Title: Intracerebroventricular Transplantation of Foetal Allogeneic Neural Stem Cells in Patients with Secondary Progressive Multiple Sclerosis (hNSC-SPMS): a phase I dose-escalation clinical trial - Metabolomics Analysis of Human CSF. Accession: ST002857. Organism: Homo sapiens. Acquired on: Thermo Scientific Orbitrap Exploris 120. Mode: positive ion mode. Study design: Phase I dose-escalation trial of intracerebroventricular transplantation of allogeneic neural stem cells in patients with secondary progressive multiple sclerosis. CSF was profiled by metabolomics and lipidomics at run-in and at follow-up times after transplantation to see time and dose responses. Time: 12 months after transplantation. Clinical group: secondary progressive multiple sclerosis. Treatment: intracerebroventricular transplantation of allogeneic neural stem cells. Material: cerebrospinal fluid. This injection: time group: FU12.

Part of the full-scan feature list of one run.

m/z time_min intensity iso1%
101.0712 3.56 1.3e5 -
97.0762 3.56 1.1e5 -
738.3048 3.56 1.0e5 66
153.1135 3.56 9.5e4 -
112.0871 3.56 9.0e4 -
218.9197 3.56 7.9e4 -
95.0605 3.56 5.2e4 -
113.1075 3.56 4.9e4 -
431.9172 3.57 1.1e5 -
856.2067 3.57 8.0e4 -
216.9227 3.59 2.4e5 -
488.8726 3.59 1.1e5 -
352.8976 3.59 1.0e5 -
703.8671 3.59 4.7e4 -
703.4550 3.59 4.4e5 46
540.8897 3.59 3.3e5 8
472.9021 3.59 2.6e5 -
420.8851 3.59 1.2e5 -
744.8524 3.59 9.5e4 18
737.1591 3.59 9.3e4 71
692.8350 3.59 5.2e4 -
294.9390 3.60 7.7e5 -
634.8765 3.60 3.3e5 -
121.9663 3.60 2.3e5 -
770.8514 3.60 2.1e5 -
647.1663 3.60 1.4e5 46
698.4995 3.60 1.3e5 49
135.0029 3.60 1.2e5 -
667.1770 3.60 8.9e4 -
906.8260 3.60 8.5e4 -
228.9557 3.60 7.6e4 -
556.8601 3.60 7.6e4 -
100.0759 3.60 5.9e4 -
474.9402 3.60 5.8e4 -
642.2107 3.60 5.1e4 39
880.8268 3.60 4.8e4 -
786.1656 3.60 5.2e4 39
718.2089 3.60 3.4e5 48
101.0712 3.61 1.1e5 -
85.0762 3.62 4.0e5 -
945.2000 3.63 1.6e5 90
111.0918 3.63 1.1e5 -
567.8923 3.63 5.2e4 -
669.1563 3.64 4.6e5 57
777.1362 3.64 1.2e5 66
732.2246 3.65 8.3e4 67
731.1306 3.65 5.1e4 -
124.0870 3.65 4.6e5 -
83.0605 3.65 3.5e5 -
693.1173 3.65 3.2e5 56
87.0918 3.65 2.3e5 -
121.9663 3.65 2.1e5 -
688.1618 3.65 1.7e5 57
163.0978 3.65 1.4e5 -
153.1135 3.65 7.7e4 -
769.1153 3.65 5.0e4 58
935.2208 3.65 1.5e5 -
952.3047 3.66 7.4e4 90
762.1809 3.66 2.8e5 68
113.0711 3.67 6.0e5 -
835.1243 3.67 7.0e4 58
100.1123 3.67 5.7e4 -
538.1634 3.67 4.9e4 -
99.0555 3.67 5.2e5 -
124.0870 3.67 4.2e5 -
83.0605 3.67 2.7e5 -
767.1364 3.67 2.2e5 57
536.1655 3.67 1.9e5 -
689.4822 3.67 9.0e4 -
125.0711 3.67 6.3e4 -
951.2095 3.67 6.1e4 -
761.1038 3.67 5.4e4 -
404.3500 3.67 5.0e4 -
542.1214 3.68 5.6e4 -
780.1938 3.69 5.8e5 -
310.3105 3.69 5.2e5 20
890.2342 3.69 2.0e5 66
745.1530 3.69 1.4e5 68
727.1444 3.69 7.9e4 -
808.1676 3.69 7.7e4 -
889.2325 3.69 2.1e5 -
319.2994 3.69 8.9e4 -
594.1586 3.69 7.0e4 -
305.1571 3.70 5.2e4 -
806.1682 3.70 6.8e5 -
299.0618 3.70 4.7e5 -
645.4546 3.70 3.2e5 37
727.1626 3.70 1.9e5 -
154.9902 3.70 9.1e4 -
75.0998 3.70 8.8e4 -
853.1711 3.70 7.8e4 -
112.0182 3.70 6.9e4 -
373.0981 3.70 3.9e5 -
447.0998 3.70 5.0e4 -
131.9037 3.70 4.6e4 -
849.1757 3.71 5.7e5 61
149.0449 3.71 1.3e5 -
751.1427 3.71 1.0e5 -
87.0917 3.71 6.2e5 -
503.1079 3.71 5.3e5 53
917.1646 3.71 4.8e5 65
429.0890 3.71 3.7e5 28
725.1629 3.71 3.5e5 -
807.1654 3.71 3.4e5 50
804.2460 3.71 3.0e5 -
356.0691 3.71 2.5e5 -
535.1705 3.71 2.2e5 -
224.0633 3.71 1.8e5 -
871.1584 3.71 1.5e5 -
190.0713 3.71 1.0e5 -
297.0825 3.72 6.8e5 -
372.1001 3.72 5.9e5 -
389.1119 3.72 5.8e5 26
601.4291 3.72 4.9e5 28
248.0589 3.72 4.1e5 -
766.1644 3.72 2.9e5 74
726.1667 3.72 2.7e5 -
322.0777 3.72 2.1e5 -
596.2235 3.72 2.0e5 38
765.1587 3.72 2.0e5 -
359.0285 3.72 1.8e5 -
281.0514 3.72 1.5e5 -
790.2464 3.72 1.5e5 -
299.0794 3.72 1.4e5 -
300.0613 3.72 1.1e5 -
188.0922 3.72 6.4e4 -
551.1650 3.72 5.7e4 -
308.0257 3.72 2.2e5 -
382.0446 3.72 1.7e5 -
298.0818 3.72 1.6e5 -
357.0670 3.72 1.6e5 -
415.0367 3.72 1.1e5 -
301.0588 3.72 1.1e5 -
373.0804 3.72 8.4e4 -
728.1613 3.72 8.1e4 -
448.1178 3.72 7.6e4 -
66.0338 3.73 4.6e4 -
67.0416 3.73 6.9e4 -
791.2470 3.74 1.1e5 -
853.1714 3.74 7.5e4 -
373.1048 3.74 7.1e4 -
872.1596 3.74 6.0e4 -
669.1568 3.74 5.5e5 52
805.2446 3.74 2.0e5 -
167.0554 3.74 1.6e5 -
79.0291 3.74 1.3e5 -
732.2236 3.74 9.1e4 -
557.4026 3.74 7.1e5 35
552.4476 3.74 1.2e5 -
734.2227 3.74 5.8e4 -
341.0180 3.74 5.0e4 -
87.0917 3.75 5.3e5 -
780.1937 3.75 3.9e5 -
88.0758 3.75 9.4e4 -
75.0998 3.75 9.4e4 -
101.1075 3.75 8.8e4 -
89.5068 3.75 1.7e5 -
105.9538 3.75 1.2e5 -
745.1540 3.75 8.1e4 -
571.4183 3.75 7.8e4 -
828.2438 3.76 7.8e4 -
827.2432 3.76 7.0e4 -
513.3764 3.76 8.5e5 28
261.1309 3.76 1.2e5 -
184.8888 3.76 7.6e4 -
952.3025 3.76 6.2e4 -
321.2402 3.76 5.3e4 -
69.0446 3.77 3.7e5 -
808.2627 3.77 1.0e5 -
243.9417 3.77 7.7e4 -
456.8386 3.77 7.6e4 -
326.8767 3.77 7.4e4 -
656.2265 3.77 6.7e4 -
388.8512 3.77 6.3e4 -
320.8638 3.77 6.0e4 -
472.9021 3.77 8.1e5 -
469.3502 3.77 7.3e5 30
536.1653 3.77 3.4e5 44
541.1212 3.77 2.6e5 36
135.0029 3.77 2.1e5 -
174.1277 3.77 1.8e5 -
270.9777 3.77 1.5e5 -
353.2664 3.77 1.2e5 -
615.1398 3.77 9.4e4 -
855.2073 3.77 8.4e4 -
252.8764 3.77 8.4e4 -
365.1934 3.77 7.8e4 -
319.2244 3.77 7.3e4 -
162.9069 3.77 7.0e4 -
817.2798 3.77 6.7e4 -
307.1880 3.77 6.0e4 -
474.9402 3.77 5.8e4 -
305.1571 3.77 5.6e4 -
413.0909 3.77 4.8e4 -
124.0870 3.78 7.1e5 -
744.8526 3.78 4.5e5 -
488.8725 3.78 4.4e5 -
352.8976 3.78 3.7e5 -
610.1846 3.78 2.5e5 34
760.8234 3.78 2.4e5 -
218.9197 3.78 2.4e5 -
422.8820 3.78 1.7e5 -
105.0425 3.78 1.5e5 -
812.8392 3.78 1.4e5 -
961.8142 3.78 1.3e5 -
896.7967 3.78 1.2e5 -
284.9101 3.78 1.1e5 -
354.8948 3.78 1.1e5 -
293.2086 3.78 9.5e4 -
527.3918 3.78 9.2e4 -
383.2041 3.78 8.2e4 -
818.2577 3.78 8.0e4 -
229.1410 3.78 7.6e4 -
493.2021 3.78 5.6e4 -
707.1696 3.78 6.1e5 57
420.8851 3.78 5.2e5 -
556.8603 3.78 4.2e5 -
676.8647 3.78 3.7e5 -
692.8348 3.78 3.1e5 -
624.8478 3.78 3.0e5 -
974.8140 3.78 2.9e5 -
880.8264 3.78 2.5e5 -
893.8264 3.78 2.4e5 -
736.8577 3.78 2.3e5 -
825.8396 3.78 2.0e5 -
828.8104 3.78 1.9e5 -
948.8143 3.78 1.9e5 -
791.8463 3.78 1.8e5 -
490.8695 3.78 1.7e5 -
859.8330 3.78 1.7e5 -
907.3285 3.78 1.4e5 -
935.2204 3.78 1.3e5 -
558.8568 3.78 1.1e5 -
757.8507 3.78 1.1e5 -
367.2456 3.78 1.1e5 -
693.1172 3.78 1.0e5 -
80.9479 3.78 9.8e4 -
668.8700 3.78 9.7e4 -
598.8483 3.78 9.1e4 -
694.8314 3.78 9.1e4 -
808.5835 3.78 5.0e4 -
872.8319 3.79 4.1e5 -
804.8448 3.79 3.7e5 -
84.0809 3.79 1.7e5 -
590.2674 3.79 1.6e5 -
411.0938 3.79 1.6e5 -
927.8201 3.79 1.3e5 -
810.5996 3.79 1.2e5 -
805.3478 3.79 1.2e5 -
566.1762 3.79 1.1e5 -
839.3402 3.79 1.1e5 -
360.3190 3.79 9.2e4 -
291.1931 3.79 7.8e4 -
611.1685 3.79 7.3e4 -
908.8305 3.79 4.9e4 -
521.1185 3.79 5.8e5 40
105.9537 3.79 5.6e5 -
945.2002 3.79 4.2e5 95
216.0192 3.79 4.0e5 -
88.1122 3.79 3.8e5 -
213.1418 3.79 3.7e5 -
145.9795 3.79 3.1e5 -
165.1135 3.79 2.7e5 -
345.8975 3.79 2.1e5 -
118.1228 3.79 2.1e5 -
242.9255 3.79 2.0e5 -
413.8852 3.79 1.9e5 -
116.1435 3.79 1.8e5 -
549.8602 3.79 1.6e5 -
317.9028 3.79 1.6e5 -
277.9102 3.79 1.4e5 -
125.0710 3.79 1.1e5 -
834.6009 3.79 1.0e5 -
811.6702 3.79 8.9e4 -
256.2635 3.79 7.5e4 -
480.1576 3.79 7.3e4 -
559.0744 3.79 8.0e5 42
649.1247 3.79 6.5e5 54
508.8569 3.79 5.3e5 -
230.1400 3.79 5.1e5 -
130.1591 3.79 2.9e5 -
575.1056 3.79 1.9e5 -
158.0964 3.79 1.5e5 -
147.9774 3.79 1.1e5 -
209.9460 3.80 5.1e5 -
314.8497 3.80 3.9e5 -
354.9321 3.80 3.2e5 -
168.9195 3.80 2.3e5 -
336.3262 3.80 2.1e5 -
131.0332 3.80 1.9e5 -
83.0389 3.80 1.4e5 -
221.9939 3.80 9.0e4 -
132.0352 3.80 8.6e5 -
100.0141 3.80 8.3e5 -
143.9589 3.80 8.1e5 -
327.9186 3.80 7.8e5 -
285.8936 3.80 7.2e5 -
188.9785 3.80 7.0e5 -
101.5090 3.80 6.8e5 -
167.9864 3.80 6.6e5 -
407.0663 3.80 5.9e5 68
226.0121 3.80 5.8e5 -
142.9912 3.80 5.2e5 -
185.9970 3.80 4.8e5 -
408.0660 3.80 4.8e5 73
123.0405 3.80 4.5e5 -
161.9696 3.80 3.9e5 -
133.5301 3.80 3.5e5 -
332.9113 3.80 3.3e5 -
120.5257 3.80 3.1e5 -
291.8848 3.80 3.0e5 -
83.5359 3.80 3.0e5 -
83.0375 3.80 2.9e5 -
355.8764 3.80 2.8e5 -
114.5585 3.80 2.7e5 -
406.7479 3.80 2.5e5 57
187.9814 3.80 2.5e5 -
228.0076 3.80 2.5e5 -
422.2736 3.80 2.4e5 -
313.9288 3.80 2.3e5 -
177.9813 3.80 1.9e5 -
74.0324 3.80 1.5e5 -
200.0005 3.81 8.5e5 -
158.9861 3.81 6.5e5 -
117.9597 3.81 6.2e5 -
326.9202 3.81 6.2e5 -
203.0218 3.81 4.1e5 -
130.0350 3.81 4.1e5 -
143.9810 3.81 3.9e5 -
91.0087 3.81 3.8e5 -
112.5167 3.81 3.8e5 -
521.1356 3.81 3.6e5 -
145.9544 3.81 3.4e5 -
92.5036 3.81 3.4e5 -
157.9885 3.81 3.3e5 -
68.4951 3.81 3.1e5 -
77.5003 3.81 3.0e5 -
261.4654 3.81 3.0e5 -
211.0106 3.81 2.9e5 -
113.5185 3.81 2.9e5 -
359.8188 3.81 2.8e5 -
92.0061 3.81 2.7e5 -
425.7747 3.81 2.6e5 -
312.9433 3.81 2.5e5 -
204.0203 3.81 2.2e5 -
208.0153 3.81 2.2e5 -
175.4801 3.81 2.2e5 -
333.5478 3.81 2.1e5 -
259.0286 3.81 1.7e5 -
409.8204 3.81 1.3e5 -
301.9194 3.81 1.0e5 -
137.9875 3.81 8.3e5 -
131.0349 3.81 7.3e5 -
433.2976 3.81 7.2e5 -
119.5281 3.81 7.1e5 -
433.7717 3.81 5.4e5 50
119.0294 3.81 5.3e5 -
115.5159 3.81 5.3e5 -
271.9165 3.81 5.0e5 -
118.0294 3.81 5.0e5 -
157.9738 3.81 4.7e5 -
188.0000 3.81 4.6e5 -
215.0082 3.81 4.2e5 -
132.9552 3.81 4.1e5 -
246.8625 3.81 3.2e5 -
108.5177 3.81 3.2e5 -
143.9969 3.81 3.1e5 -
101.0119 3.81 3.0e5 -
78.9991 3.81 2.9e5 -
555.1764 3.81 2.9e5 -
420.7638 3.81 2.8e5 -
630.1925 3.81 2.7e5 -
91.0277 3.81 2.6e5 -
307.8998 3.81 2.4e5 -
128.9509 3.81 2.4e5 -
186.0004 3.81 2.3e5 -
131.0218 3.81 2.3e5 -
254.6452 3.81 1.8e5 -
96.0035 3.81 1.8e5 -
407.3460 3.81 1.6e5 -
137.0001 3.81 1.3e5 -
370.0569 3.81 1.2e5 -
338.9063 3.82 7.8e5 24
224.0117 3.82 7.1e5 -
297.8799 3.82 6.6e5 -
196.0168 3.82 6.5e5 -
114.5189 3.82 6.4e5 -
299.8789 3.82 5.9e5 -
184.4855 3.82 5.6e5 -
175.4918 3.82 5.5e5 -
213.0114 3.82 5.4e5 -
313.8937 3.82 5.3e5 -
421.7717 3.82 5.1e5 -
420.2899 3.82 5.0e5 52
95.0029 3.82 4.8e5 -
248.1477 3.82 4.5e5 -
117.5301 3.82 4.5e5 -
123.9549 3.82 4.2e5 -
169.9603 3.82 3.6e5 -
103.0110 3.82 3.3e5 -
